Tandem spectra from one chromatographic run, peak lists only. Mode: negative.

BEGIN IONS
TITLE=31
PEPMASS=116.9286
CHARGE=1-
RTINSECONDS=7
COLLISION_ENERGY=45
99.925 100
116.928 6
END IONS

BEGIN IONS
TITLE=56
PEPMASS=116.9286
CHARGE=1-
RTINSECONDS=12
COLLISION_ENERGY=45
99.925 100
116.928 6
END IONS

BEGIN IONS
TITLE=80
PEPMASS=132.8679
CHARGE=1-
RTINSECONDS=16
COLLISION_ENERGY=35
44.998 7
64.963 6
68.072 5
70.962 6
72.878 6
87.906 7
100.933 60
115.920 57
132.867 100
END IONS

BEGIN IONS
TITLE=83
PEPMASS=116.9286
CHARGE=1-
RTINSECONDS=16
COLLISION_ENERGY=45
99.925 100
116.928 6
END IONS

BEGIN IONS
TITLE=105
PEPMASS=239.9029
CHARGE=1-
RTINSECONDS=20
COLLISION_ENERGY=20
45.948 7
50.039 7
149.908 20
151.923 100
167.918 26
195.912 10
END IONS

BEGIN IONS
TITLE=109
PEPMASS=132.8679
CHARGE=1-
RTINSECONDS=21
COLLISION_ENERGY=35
76.975 8
91.969 7
99.926 12
100.933 100
115.920 87
132.867 72
END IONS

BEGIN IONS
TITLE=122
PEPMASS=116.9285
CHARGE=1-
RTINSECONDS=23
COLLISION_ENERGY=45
99.925 100
116.928 6
END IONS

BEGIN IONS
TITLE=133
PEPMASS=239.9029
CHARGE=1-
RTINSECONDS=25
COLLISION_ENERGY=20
56.945 7
149.907 23
151.923 100
152.163 7
167.918 22
183.912 9
END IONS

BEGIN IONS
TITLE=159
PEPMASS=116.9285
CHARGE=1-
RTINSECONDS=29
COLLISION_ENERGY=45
99.925 100
116.928 6
END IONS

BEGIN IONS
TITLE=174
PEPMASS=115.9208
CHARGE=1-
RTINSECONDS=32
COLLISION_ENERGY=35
41.998 2
99.925 100
115.920 25
END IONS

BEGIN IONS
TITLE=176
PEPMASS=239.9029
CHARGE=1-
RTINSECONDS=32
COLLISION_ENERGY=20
45.910 9
62.955 9
96.071 10
116.128 9
133.906 8
149.907 21
151.923 100
167.918 24
197.214 9
END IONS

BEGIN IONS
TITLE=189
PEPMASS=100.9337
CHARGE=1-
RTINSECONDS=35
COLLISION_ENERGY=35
40.006 3
41.003 10
57.034 29
83.931 100
100.933 66
END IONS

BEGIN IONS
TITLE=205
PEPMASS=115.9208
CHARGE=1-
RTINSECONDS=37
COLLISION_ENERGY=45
83.931 5
99.925 100
115.920 5
END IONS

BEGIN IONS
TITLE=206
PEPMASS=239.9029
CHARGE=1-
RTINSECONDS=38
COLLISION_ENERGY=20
47.019 9
149.908 21
151.923 100
167.918 19
END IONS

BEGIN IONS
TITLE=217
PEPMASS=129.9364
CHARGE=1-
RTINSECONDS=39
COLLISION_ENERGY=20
40.019 55
44.998 49
61.988 100
83.931 36
85.946 64
END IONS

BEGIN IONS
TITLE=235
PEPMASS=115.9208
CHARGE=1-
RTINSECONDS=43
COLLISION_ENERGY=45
83.931 3
99.925 100
115.920 5
END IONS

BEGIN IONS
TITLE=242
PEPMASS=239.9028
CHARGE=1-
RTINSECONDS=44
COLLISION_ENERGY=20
52.946 8
58.982 10
87.910 8
149.907 23
151.923 100
167.918 25
END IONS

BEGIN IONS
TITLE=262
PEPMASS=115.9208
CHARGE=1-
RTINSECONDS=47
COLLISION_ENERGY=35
83.930 2
99.925 100
115.920 25
END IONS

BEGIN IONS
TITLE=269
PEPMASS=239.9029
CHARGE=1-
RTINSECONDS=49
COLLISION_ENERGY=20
43.023 7
48.989 7
51.045 7
149.908 18
151.923 100
167.918 25
185.955 8
187.920 7
190.900 8
END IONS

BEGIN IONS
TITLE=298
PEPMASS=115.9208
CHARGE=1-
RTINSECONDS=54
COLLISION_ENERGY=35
83.931 2
99.925 100
115.920 23
END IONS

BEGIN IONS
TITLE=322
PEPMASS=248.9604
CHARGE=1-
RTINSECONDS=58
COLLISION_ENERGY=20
44.998 33
112.985 100
END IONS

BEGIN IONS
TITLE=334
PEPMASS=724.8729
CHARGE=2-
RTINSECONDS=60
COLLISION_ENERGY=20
112.985 12
180.973 6
248.960 40
316.947 100
317.950 2
384.934 67
452.922 54
520.909 24
588.896 10
656.884 6
724.871 3
END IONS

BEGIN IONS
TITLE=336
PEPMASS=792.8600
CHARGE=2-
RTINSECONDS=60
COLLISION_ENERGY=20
112.985 12
180.973 5
248.960 40
316.947 55
384.934 100
385.938 3
452.922 73
453.925 3
520.909 51
521.913 2
588.897 23
656.884 11
724.871 8
792.858 7
860.846 4
928.833 2
END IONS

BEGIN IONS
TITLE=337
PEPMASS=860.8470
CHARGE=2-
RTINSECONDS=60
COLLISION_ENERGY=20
112.985 15
180.973 6
248.960 31
316.947 60
384.934 57
452.922 100
520.909 73
588.896 44
656.884 19
724.871 14
792.858 13
860.845 12
928.832 8
996.819 6
1064.807 3
END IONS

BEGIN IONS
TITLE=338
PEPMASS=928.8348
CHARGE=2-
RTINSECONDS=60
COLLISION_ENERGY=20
112.985 21
180.972 9
248.960 41
316.947 44
384.934 67
452.922 72
520.909 100
588.896 67
589.900 2
656.883 34
724.871 19
792.858 18
793.862 2
860.845 18
861.849 2
928.831 16
996.819 13
997.821 2
1064.806 10
1132.793 6
1200.780 3
END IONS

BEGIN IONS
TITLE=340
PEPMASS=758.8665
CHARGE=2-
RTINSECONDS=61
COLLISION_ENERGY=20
112.985 57
180.973 23
248.960 100
249.963 3
316.947 94
317.951 4
384.934 71
385.937 4
452.922 68
453.925 5
520.909 71
521.912 5
588.896 68
589.900 6
656.883 51
657.887 5
724.871 37
725.874 4
792.857 26
793.860 3
860.844 14
928.831 6
END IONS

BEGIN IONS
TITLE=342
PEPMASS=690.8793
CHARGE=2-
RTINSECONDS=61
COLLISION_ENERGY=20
112.985 52
180.973 22
248.960 98
249.963 2
316.947 100
384.934 74
385.938 2
452.922 73
520.909 64
521.912 2
588.896 53
589.900 2
656.883 29
724.871 15
792.857 7
860.845 3
END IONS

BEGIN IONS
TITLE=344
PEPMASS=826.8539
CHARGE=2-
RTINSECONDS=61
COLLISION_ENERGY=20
112.985 58
180.973 23
248.960 100
316.947 92
384.934 62
452.922 62
453.925 3
520.909 63
521.912 4
588.896 70
589.900 5
656.883 59
657.887 5
724.871 57
725.874 5
792.857 52
793.861 5
860.844 39
861.848 4
928.831 25
996.819 12
1064.806 5
END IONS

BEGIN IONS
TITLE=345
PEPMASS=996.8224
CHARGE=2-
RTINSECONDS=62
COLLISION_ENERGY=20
112.985 30
180.972 12
248.960 52
316.947 53
384.934 40
452.922 76
520.909 80
588.896 100
656.884 52
724.871 30
792.858 23
860.846 22
928.833 25
929.836 4
996.820 27
1064.807 25
1065.811 4
1132.794 21
1133.798 3
1200.782 14
1268.769 8
1336.756 4
END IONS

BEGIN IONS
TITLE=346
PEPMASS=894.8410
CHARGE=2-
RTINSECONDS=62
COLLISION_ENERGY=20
112.985 61
180.972 25
248.960 100
316.947 89
384.934 55
452.922 48
520.909 47
588.896 56
656.883 50
657.887 5
724.871 53
725.874 5
792.857 61
793.861 5
860.845 59
861.848 6
928.832 48
929.835 5
996.819 38
997.822 5
1064.806 21
1132.793 12
END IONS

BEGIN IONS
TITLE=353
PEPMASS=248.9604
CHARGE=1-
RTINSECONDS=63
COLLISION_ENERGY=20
44.998 35
112.985 100
END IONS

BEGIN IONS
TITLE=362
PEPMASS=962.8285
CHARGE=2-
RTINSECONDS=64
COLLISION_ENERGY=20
112.985 62
180.972 24
248.960 100
316.947 83
384.934 49
452.922 39
520.908 39
588.896 38
656.883 35
724.870 39
792.857 46
860.844 53
861.847 7
928.831 53
929.834 8
996.818 50
997.821 9
1064.805 42
1065.807 9
1132.792 30
1200.779 18
1268.765 8
END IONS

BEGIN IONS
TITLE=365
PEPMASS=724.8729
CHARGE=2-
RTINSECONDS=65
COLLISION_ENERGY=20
112.985 12
180.972 7
248.960 40
316.947 100
384.933 68
452.921 52
520.908 23
588.895 10
656.883 5
724.870 3
END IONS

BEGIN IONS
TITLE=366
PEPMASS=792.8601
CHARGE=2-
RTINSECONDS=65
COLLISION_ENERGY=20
112.985 13
180.973 5
248.960 39
316.947 57
384.934 100
385.937 3
452.921 71
453.925 2
520.908 50
521.912 2
588.896 21
656.883 10
724.870 8
792.857 7
860.844 4
928.831 2
END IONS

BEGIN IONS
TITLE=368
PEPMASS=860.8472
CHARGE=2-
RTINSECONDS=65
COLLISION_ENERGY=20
112.985 16
180.972 6
248.960 30
316.947 58
384.934 58
452.921 100
520.908 71
588.896 42
656.883 17
724.870 11
792.857 11
860.845 10
928.831 7
996.819 4
1064.805 2
END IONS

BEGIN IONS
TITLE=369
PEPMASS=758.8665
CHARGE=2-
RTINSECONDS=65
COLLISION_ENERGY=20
112.985 71
180.972 27
248.960 100
316.947 100
384.934 67
452.922 69
470.841 11
520.909 63
521.912 6
538.828 52
554.817 15
588.896 65
606.815 65
622.807 76
644.792 21
656.884 48
690.796 47
712.779 14
724.871 36
792.857 27
860.846 12
928.832 6
END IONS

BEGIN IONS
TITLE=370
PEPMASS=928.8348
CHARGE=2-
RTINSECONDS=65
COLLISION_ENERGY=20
112.985 33
149.613 4
149.624 4
180.972 12
238.931 5
248.960 45
306.919 3
316.947 46
384.934 65
452.922 68
520.908 100
588.896 61
656.742 3
656.883 31
724.729 5
724.870 15
792.715 4
792.857 10
860.843 11
928.831 11
996.818 8
1064.806 7
END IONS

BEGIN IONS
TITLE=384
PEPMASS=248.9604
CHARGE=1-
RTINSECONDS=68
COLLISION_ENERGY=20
44.998 37
92.928 8
94.925 3
96.922 4
96.969 4
104.953 2
112.985 100
END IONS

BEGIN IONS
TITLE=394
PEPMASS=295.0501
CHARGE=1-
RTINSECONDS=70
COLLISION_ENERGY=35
79.957 4
92.928 6
94.925 12
237.091 100
END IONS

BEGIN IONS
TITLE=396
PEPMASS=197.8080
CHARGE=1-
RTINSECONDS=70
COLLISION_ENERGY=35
160.842 39
162.839 100
197.808 3
END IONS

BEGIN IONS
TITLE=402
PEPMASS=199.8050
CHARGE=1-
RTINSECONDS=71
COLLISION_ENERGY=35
162.839 100
164.836 89
199.805 3
END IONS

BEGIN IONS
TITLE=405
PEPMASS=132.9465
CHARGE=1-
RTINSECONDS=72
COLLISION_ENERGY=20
78.959 16
96.969 100
END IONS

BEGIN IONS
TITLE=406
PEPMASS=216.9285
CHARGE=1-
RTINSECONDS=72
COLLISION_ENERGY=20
78.959 25
96.922 4
96.969 100
END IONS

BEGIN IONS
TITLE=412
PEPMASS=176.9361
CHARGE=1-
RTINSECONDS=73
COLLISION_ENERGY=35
78.959 100
158.925 2
END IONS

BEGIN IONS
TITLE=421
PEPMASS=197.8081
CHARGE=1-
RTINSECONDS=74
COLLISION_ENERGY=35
160.842 38
162.839 100
197.808 3
END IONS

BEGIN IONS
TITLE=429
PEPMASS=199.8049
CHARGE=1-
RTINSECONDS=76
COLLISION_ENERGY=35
162.839 100
164.836 88
199.805 5
END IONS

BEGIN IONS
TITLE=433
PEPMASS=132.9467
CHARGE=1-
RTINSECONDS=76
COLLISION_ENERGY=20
78.959 16
96.969 100
END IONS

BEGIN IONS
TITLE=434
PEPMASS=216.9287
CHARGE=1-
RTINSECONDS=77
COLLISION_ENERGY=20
78.959 25
96.922 4
96.969 100
END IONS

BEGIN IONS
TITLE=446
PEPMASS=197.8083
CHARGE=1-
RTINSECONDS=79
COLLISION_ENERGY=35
160.842 39
162.839 100
197.808 3
END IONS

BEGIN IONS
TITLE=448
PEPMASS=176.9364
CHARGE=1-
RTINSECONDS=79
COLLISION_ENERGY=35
78.959 100
92.995 2
116.928 6
141.868 2
END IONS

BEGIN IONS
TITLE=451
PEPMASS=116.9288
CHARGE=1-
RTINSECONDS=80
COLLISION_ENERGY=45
99.925 100
116.928 6
END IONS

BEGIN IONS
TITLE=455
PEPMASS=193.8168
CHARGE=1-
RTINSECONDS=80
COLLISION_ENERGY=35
158.846 100
193.815 3
END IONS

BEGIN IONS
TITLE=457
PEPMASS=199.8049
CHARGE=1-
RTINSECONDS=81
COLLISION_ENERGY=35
162.839 100
164.836 85
199.805 4
END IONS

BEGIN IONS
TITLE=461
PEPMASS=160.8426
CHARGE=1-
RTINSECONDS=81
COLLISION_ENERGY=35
73.029 12
89.024 40
92.928 100
160.842 96
END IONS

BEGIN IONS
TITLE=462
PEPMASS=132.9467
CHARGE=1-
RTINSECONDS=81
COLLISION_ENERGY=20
78.959 16
96.969 100
END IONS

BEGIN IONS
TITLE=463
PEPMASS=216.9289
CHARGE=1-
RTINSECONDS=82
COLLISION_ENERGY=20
78.959 25
96.922 7
96.969 100
END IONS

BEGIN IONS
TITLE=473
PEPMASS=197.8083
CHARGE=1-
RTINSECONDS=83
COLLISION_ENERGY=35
160.842 38
162.839 100
197.808 3
END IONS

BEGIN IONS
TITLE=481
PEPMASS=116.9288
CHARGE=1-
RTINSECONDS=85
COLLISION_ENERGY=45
99.925 100
116.928 6
END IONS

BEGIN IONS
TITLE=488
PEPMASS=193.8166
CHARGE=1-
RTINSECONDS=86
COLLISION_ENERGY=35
78.959 4
158.846 100
END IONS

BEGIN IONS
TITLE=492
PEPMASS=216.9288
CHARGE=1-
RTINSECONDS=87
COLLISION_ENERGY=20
78.959 26
96.922 4
96.969 100
127.870 4
END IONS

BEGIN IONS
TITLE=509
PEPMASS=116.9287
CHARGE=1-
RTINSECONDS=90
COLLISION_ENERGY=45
99.925 100
116.928 6
END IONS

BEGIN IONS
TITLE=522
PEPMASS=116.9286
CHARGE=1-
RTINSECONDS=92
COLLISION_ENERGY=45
100.926 100
END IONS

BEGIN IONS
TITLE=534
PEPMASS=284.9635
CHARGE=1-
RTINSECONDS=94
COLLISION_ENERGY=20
125.873 100
160.842 8
END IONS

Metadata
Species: Homo sapiens
Mass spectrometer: Thermo Orbitrap Fusion Lumos Tribrid
Preparation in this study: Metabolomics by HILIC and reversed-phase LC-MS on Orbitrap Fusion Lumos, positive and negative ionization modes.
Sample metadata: material: CAR-T cells; health: leukemia, short-term responder to CD19 CAR T therapy; method: reversed-phase negative mode; treatment: untreated control; outcome: Short term responders
Dataset: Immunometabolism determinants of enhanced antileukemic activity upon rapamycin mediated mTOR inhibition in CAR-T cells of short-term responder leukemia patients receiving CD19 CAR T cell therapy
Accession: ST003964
